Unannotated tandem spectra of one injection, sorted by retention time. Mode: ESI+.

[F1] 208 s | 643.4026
{"MZ": [70.0652, 72.0783, 86.0974, 142.1230, 143.1120, 159.0930, 167.0707, 171.1105, 173.1285, 181.0486, 182.0538, 183.1522, 187.1433, 188.1464, 199.1067, 201.1210, 207.0620, 209.0786, 213.1182, 215.1381, 216.1401, 229.1542, 230.1600, 263.1371, 264.1499, 269.1855, 285.0747, 298.1808, 314.2053, 315.2087, 326.2077, 330.2024, 331.2025, 397.2398, 415.2540, 416.2571],
 "y": [9, 4, 5, 4, 4, 5, 7, 6, 9, 31, 6, 4, 68, 10, 10, 17, 4, 8, 5, 54, 8, 100, 11, 7, 4, 4, 8, 4, 22, 5, 4, 27, 5, 7, 25, 4]}

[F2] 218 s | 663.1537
{"MZ": [86.0963, 120.0795, 151.0392, 157.0940, 181.0482, 182.0515, 185.0901, 185.1645, 186.1658, 203.0306, 213.1591, 214.1609, 215.1383, 216.1402, 227.1761, 230.1096, 235.1061, 249.0735, 257.0243, 302.1701, 360.2268, 377.0814, 395.0950, 423.0866, 424.0955, 437.1027, 447.2590, 455.0816, 465.1002, 466.0988, 483.1104, 484.1160, 603.1335, 621.1403, 661.3892, 663.1529],
 "y": [4, 12, 7, 6, 36, 5, 9, 30, 6, 39, 34, 5, 100, 12, 5, 5, 10, 16, 6, 20, 10, 4, 6, 18, 5, 8, 11, 5, 17, 5, 59, 13, 10, 7, 6, 77]}

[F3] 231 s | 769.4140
{"MZ": [86.0946, 136.0751, 199.1799, 211.1440, 215.1381, 221.0913, 230.0787, 237.1244, 247.1072, 248.1087, 263.0874, 265.1188, 271.0581, 277.1495, 279.1335, 280.1371, 281.1366, 311.0765, 315.1702, 328.2245, 333.1790, 360.1914, 361.1924, 362.1641, 362.1971, 378.2015, 379.1393, 379.2054, 392.2166, 443.1281, 463.2890, 464.2865, 491.2841, 492.2875, 595.2476, 769.4103],
 "y": [4, 6, 5, 3, 9, 3, 3, 5, 32, 5, 2, 24, 8, 2, 100, 17, 2, 3, 3, 3, 2, 70, 14, 2, 3, 35, 2, 9, 7, 2, 9, 4, 19, 7, 2, 5]}

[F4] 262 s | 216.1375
{"MZ": [131.0240, 132.0081, 141.0094, 141.0661, 143.0776, 154.0275, 155.0066, 159.0203, 164.0095, 168.0541, 172.0744, 173.0155, 173.0815, 179.0539, 182.0227, 191.0298, 196.0500],
 "y": [15, 16, 15, 19, 14, 33, 36, 65, 23, 29, 20, 56, 88, 27, 100, 19, 15]}

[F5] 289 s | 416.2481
{"MZ": [84.0434, 85.0267, 91.0530, 95.0837, 107.0841, 109.0993, 119.0857, 122.0277, 130.0644, 131.0477, 132.0115, 135.1156, 139.1121, 145.0992, 147.1132, 149.1341, 161.1308, 187.0767, 230.1169, 277.2067, 297.2342, 302.1422],
 "y": [33, 28, 38, 36, 33, 38, 51, 30, 35, 36, 34, 35, 44, 30, 37, 29, 46, 30, 100, 34, 28, 40]}

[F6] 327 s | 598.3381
{"MZ": [95.0820, 110.0716, 123.1135, 133.1004, 135.1169, 141.0161, 142.9354, 145.0992, 146.0581, 147.0618, 147.1161, 149.0990, 161.1299, 162.0537, 163.0595, 175.1499, 190.0495, 191.0554, 191.1035, 205.0937, 208.0600, 209.0596, 225.1614, 261.0266, 310.2738, 335.0264, 337.2613, 343.1645, 355.2621, 418.2377, 481.0820, 555.2717],
 "y": [4, 5, 4, 4, 5, 4, 5, 7, 25, 5, 5, 4, 12, 100, 11, 6, 34, 5, 6, 5, 42, 11, 4, 8, 6, 5, 5, 4, 5, 4, 9, 5]}

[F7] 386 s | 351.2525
{"MZ": [123.0430, 124.0448, 125.0258, 126.9691, 137.0570, 149.0578, 163.0747, 230.1394, 333.2434],
 "y": [100, 6, 4, 4, 7, 12, 7, 4, 12]}

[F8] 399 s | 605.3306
{"MZ": [141.0196, 149.1316, 167.0694, 168.0729, 199.0209, 313.1548, 343.1043, 425.3380, 426.3381, 427.3237, 429.2985, 430.3040, 602.3702, 603.3755],
 "y": [5, 5, 100, 10, 13, 12, 5, 4, 7, 9, 24, 7, 6, 9]}

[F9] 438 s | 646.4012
{"MZ": [199.0212, 469.3640, 470.3652, 471.3707, 585.4113],
 "y": [6, 100, 23, 5, 5]}

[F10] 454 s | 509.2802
{"MZ": [109.1011, 123.1152, 453.2246, 509.2806],
 "y": [7, 5, 10, 100]}

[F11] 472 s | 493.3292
{"MZ": [98.9825, 155.0082, 322.3448, 323.3489, 324.3421, 340.3571, 341.3582, 420.3233, 476.3502, 493.3294],
 "y": [11, 10, 100, 22, 4, 32, 8, 9, 9, 11]}

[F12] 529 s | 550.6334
{"MZ": [151.1473, 184.8853, 193.0821, 195.0975, 197.0780, 251.1226, 298.3415, 547.4418, 548.6110, 550.6279],
 "y": [3, 3, 3, 3, 3, 3, 3, 2, 6, 100]}

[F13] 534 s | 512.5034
{"MZ": [88.0745, 102.0904, 184.8870, 209.0799, 228.2327, 256.2629, 257.2657, 274.2720, 283.2636, 284.2673, 285.2680, 311.2934, 510.5568, 512.5052],
 "y": [3, 3, 8, 2, 4, 100, 22, 6, 87, 19, 2, 7, 3, 65]}

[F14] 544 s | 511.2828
{"MZ": [142.9380, 144.9339, 184.8877, 224.8843, 237.1096, 256.2618, 257.2704, 267.1166, 283.2622, 311.3015],
 "y": [100, 5, 4, 3, 2, 25, 4, 2, 23, 2]}

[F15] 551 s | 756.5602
{"MZ": [184.0711, 502.3269, 756.5597],
 "y": [1, 1, 100]}

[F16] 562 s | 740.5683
{"MZ": [90.9761, 200.9495, 216.9225, 226.9496, 578.5106, 738.5408, 740.5667],
 "y": [2, 6, 4, 4, 9, 4, 100]}

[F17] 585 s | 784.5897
{"MZ": [90.9770, 158.9632, 184.0743, 200.9526, 216.9214, 226.9518, 284.8179, 320.8642, 781.1864, 781.5350, 782.1168, 782.1908, 784.5919],
 "y": [2, 4, 4, 2, 4, 5, 3, 4, 34, 2, 2, 46, 100]}

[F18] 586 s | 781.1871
{"MZ": [158.9625, 200.9472, 216.9210, 226.9495, 320.8565, 388.8505, 779.5257, 779.5612, 781.1866],
 "y": [7, 7, 16, 13, 7, 6, 6, 8, 100]}

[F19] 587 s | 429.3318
{"MZ": [90.9760, 158.9630, 165.0918, 177.0894, 179.0728, 184.8892, 226.9501, 311.2946, 427.3067, 429.3304],
 "y": [16, 25, 11, 3, 3, 5, 8, 6, 7, 100]}

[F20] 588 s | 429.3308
{"MZ": [80.9465, 90.9764, 123.0416, 158.9625, 184.8872, 226.9514, 427.3032, 429.3309],
 "y": [5, 29, 5, 31, 21, 13, 9, 100]}

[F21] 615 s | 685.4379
{"MZ": [158.9619, 200.9496, 212.0979, 216.9206, 218.9186, 226.9503, 315.1928, 352.8991, 683.4349, 683.5835, 685.4323],
 "y": [18, 5, 5, 40, 17, 31, 5, 6, 5, 6, 100]}

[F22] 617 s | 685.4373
{"MZ": [80.9486, 137.0570, 158.9613, 175.9571, 193.0852, 216.9225, 218.9182, 226.9503, 227.9543, 352.8065, 352.8952, 412.8474, 617.4471, 683.3743, 685.4398],
 "y": [6, 5, 17, 5, 6, 27, 9, 35, 6, 5, 7, 6, 5, 5, 100]}

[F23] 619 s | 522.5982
{"MZ": [80.0290, 80.9480, 90.9753, 158.9621, 184.8865, 216.9252, 226.9510, 237.1089, 250.2508, 252.8745, 270.3138, 277.1431, 320.8640, 457.3636, 481.2773, 482.2856, 520.2659, 522.5993],
 "y": [3, 6, 9, 11, 7, 4, 6, 4, 8, 8, 4, 3, 5, 10, 5, 4, 4, 100]}

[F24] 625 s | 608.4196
{"MZ": [90.9769, 123.0434, 135.0012, 158.9633, 181.0816, 200.9510, 208.8884, 216.9226, 226.9507, 283.2643, 295.1503, 336.9284, 605.4203, 606.3979, 606.6870, 608.4237],
 "y": [9, 5, 8, 10, 6, 100, 6, 11, 9, 13, 5, 15, 21, 6, 22, 47]}

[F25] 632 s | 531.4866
{"MZ": [80.9475, 90.9771, 135.0041, 158.9628, 200.9518, 226.9503, 529.3767, 529.4009, 529.4607, 529.5458, 531.4871],
 "y": [2, 9, 1, 16, 7, 7, 2, 3, 1, 11, 100]}

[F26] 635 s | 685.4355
{"MZ": [80.9473, 90.9770, 158.9616, 208.8919, 216.9213, 218.9190, 226.9506, 560.4988, 671.4416, 683.4382, 683.5898, 685.4368],
 "y": [2, 6, 5, 3, 12, 4, 22, 3, 3, 5, 4, 100]}

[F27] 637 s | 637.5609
{"MZ": [90.9748, 158.9624, 177.0906, 200.9508, 216.9180, 221.1181, 226.9507, 265.1413, 283.2621, 284.2663, 294.9348, 311.2935, 312.2960, 362.9250, 634.4490, 634.4941, 635.1416, 635.3248, 635.4076, 637.5626],
 "y": [13, 40, 4, 11, 9, 5, 100, 5, 30, 5, 7, 13, 5, 6, 4, 7, 7, 4, 9, 59]}

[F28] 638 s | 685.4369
{"MZ": [90.9761, 123.0402, 140.0676, 158.9619, 200.9479, 206.8899, 216.9225, 218.9209, 226.9489, 352.8978, 683.3279, 683.4358, 683.5475, 685.4359],
 "y": [5, 3, 3, 11, 2, 2, 16, 6, 18, 3, 3, 4, 5, 100]}

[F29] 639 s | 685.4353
{"MZ": [90.9767, 123.0404, 158.9638, 181.0824, 200.9496, 216.9221, 218.9189, 226.9504, 233.1196, 352.8924, 683.4633, 683.5430, 685.4362],
 "y": [4, 2, 7, 3, 3, 24, 3, 16, 2, 5, 3, 4, 100]}

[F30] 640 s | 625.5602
{"MZ": [90.9756, 158.9625, 200.9530, 216.9221, 218.9216, 221.0795, 226.9515, 227.9239, 243.9417, 255.0601, 289.9446, 291.9337, 331.9507, 340.3632, 351.1729, 351.9625, 352.8948, 393.9663, 413.9854, 415.9746, 455.9885, 457.9850, 475.9863, 476.9995, 477.9873, 478.9909, 540.0079, 541.0118, 558.0227, 559.1360, 622.0299, 622.3755, 623.0334, 623.3909, 624.0296, 625.5642],
 "y": [4, 14, 6, 16, 5, 2, 25, 2, 2, 2, 2, 2, 3, 2, 2, 3, 3, 4, 2, 3, 2, 2, 5, 3, 4, 3, 17, 5, 5, 2, 100, 2, 45, 2, 5, 65]}

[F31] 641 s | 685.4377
{"MZ": [80.9496, 123.0396, 158.9642, 216.9200, 218.9172, 226.9498, 243.9417, 311.3027, 342.8708, 354.8955, 683.3355, 683.4512, 683.5571, 685.4369],
 "y": [2, 2, 6, 14, 7, 9, 3, 2, 3, 2, 2, 2, 2, 100]}

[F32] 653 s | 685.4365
{"MZ": [685.4360],
 "y": [100]}

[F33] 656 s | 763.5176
{"MZ": [90.9750, 98.0705, 101.0707, 102.0732, 158.9630, 200.9539, 216.9211, 218.9186, 226.9513, 227.9543, 352.8984, 354.8998, 362.9240, 420.8907, 430.9114],
 "y": [3, 4, 100, 3, 9, 4, 18, 5, 33, 2, 9, 4, 4, 6, 4]}

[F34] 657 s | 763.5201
{"MZ": [90.9756, 101.0700, 102.0743, 158.9630, 200.9520, 216.9224, 218.9199, 226.9505, 227.9546, 294.9382, 352.8973, 354.8928, 362.9221, 420.8874, 422.8786],
 "y": [8, 100, 10, 17, 7, 41, 7, 64, 7, 4, 20, 5, 4, 6, 4]}

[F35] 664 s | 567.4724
{"MZ": [90.9758, 158.9625, 179.1060, 197.0735, 209.0762, 226.9513, 237.1053, 265.1034, 267.2656, 282.2792, 283.2657, 284.2911, 298.3460, 309.3169, 310.3121, 311.2947, 312.3248, 323.1431, 327.3285, 335.1861, 362.9242, 564.3689, 564.5430, 564.6055, 565.3022, 565.3708, 565.4917, 565.6091, 567.4734],
 "y": [13, 50, 5, 5, 5, 92, 6, 4, 16, 6, 9, 25, 5, 5, 8, 19, 21, 5, 5, 4, 4, 5, 8, 100, 8, 6, 9, 52, 83]}

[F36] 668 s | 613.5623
{"MZ": [90.9746, 123.0411, 158.9616, 216.9221, 218.9205, 226.9522, 237.1049, 255.2296, 267.1269, 283.2639, 284.2648, 295.1511, 311.2904, 323.1508, 353.3508, 367.1921, 425.2200, 610.5710, 611.4006, 611.5255, 611.5819, 613.5640],
 "y": [1, 1, 2, 3, 1, 2, 1, 2, 1, 23, 3, 1, 1, 1, 2, 1, 1, 5, 1, 1, 3, 100]}

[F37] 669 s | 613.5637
{"MZ": [90.9757, 135.0021, 158.9657, 195.0971, 205.0461, 209.0730, 216.9227, 218.9191, 221.1200, 226.9520, 253.1093, 255.2334, 283.2632, 284.2641, 295.1512, 311.2938, 312.2967, 336.3282, 339.1559, 353.3528, 610.5776, 611.3403, 611.3875, 611.4282, 611.5225, 611.5540, 611.5912, 611.9094, 613.5646],
 "y": [5, 3, 4, 2, 2, 2, 11, 3, 2, 8, 2, 4, 48, 10, 3, 4, 2, 4, 2, 4, 12, 2, 2, 2, 2, 3, 6, 2, 100]}

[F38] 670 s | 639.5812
{"MZ": [90.9752, 132.9857, 158.9616, 162.9956, 175.0324, 181.0819, 193.0818, 200.9533, 216.9217, 226.9505, 269.0400, 283.2633, 284.2656, 309.2798, 311.2950, 312.2979, 437.1969, 636.6315, 637.5369, 637.5896, 639.5807],
 "y": [2, 1, 2, 2, 1, 2, 2, 4, 3, 5, 1, 16, 2, 2, 12, 4, 2, 2, 1, 1, 100]}

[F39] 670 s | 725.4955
{"MZ": [158.9634, 195.0977, 200.9507, 216.9226, 218.9221, 226.9533, 237.1065, 315.1901, 352.8943, 362.9250, 685.2885, 685.4376, 686.4410, 687.4409, 688.4456, 725.4985],
 "y": [1, 1, 1, 4, 2, 6, 2, 2, 1, 1, 2, 100, 46, 8, 1, 13]}

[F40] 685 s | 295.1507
{"MZ": [90.9760, 158.9632, 179.0675, 195.0991, 226.9499, 235.0934, 237.1067, 293.1387, 293.1701, 295.1539],
 "y": [100, 30, 17, 6, 12, 8, 17, 4, 5, 6]}

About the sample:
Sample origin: Mus musculus
Instrument: maXis
Study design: Fecal metabolomics of mice in a study of how CRTAM modulation affects the balance between gut microbiota and the mucosal immune system, at baseline and during enteric Salmonella infection. Fecal samples were collected from individual mice at several days around infection, alongside extraction blanks.
Method: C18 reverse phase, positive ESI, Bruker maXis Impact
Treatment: Salmonella infection
Extract: 50% methanol
Time: day 11
Sex: male
Health: unhealthy (Salmonella infected)
Material: feces
Dataset: SEED - Mouse Fecal Samples
Repository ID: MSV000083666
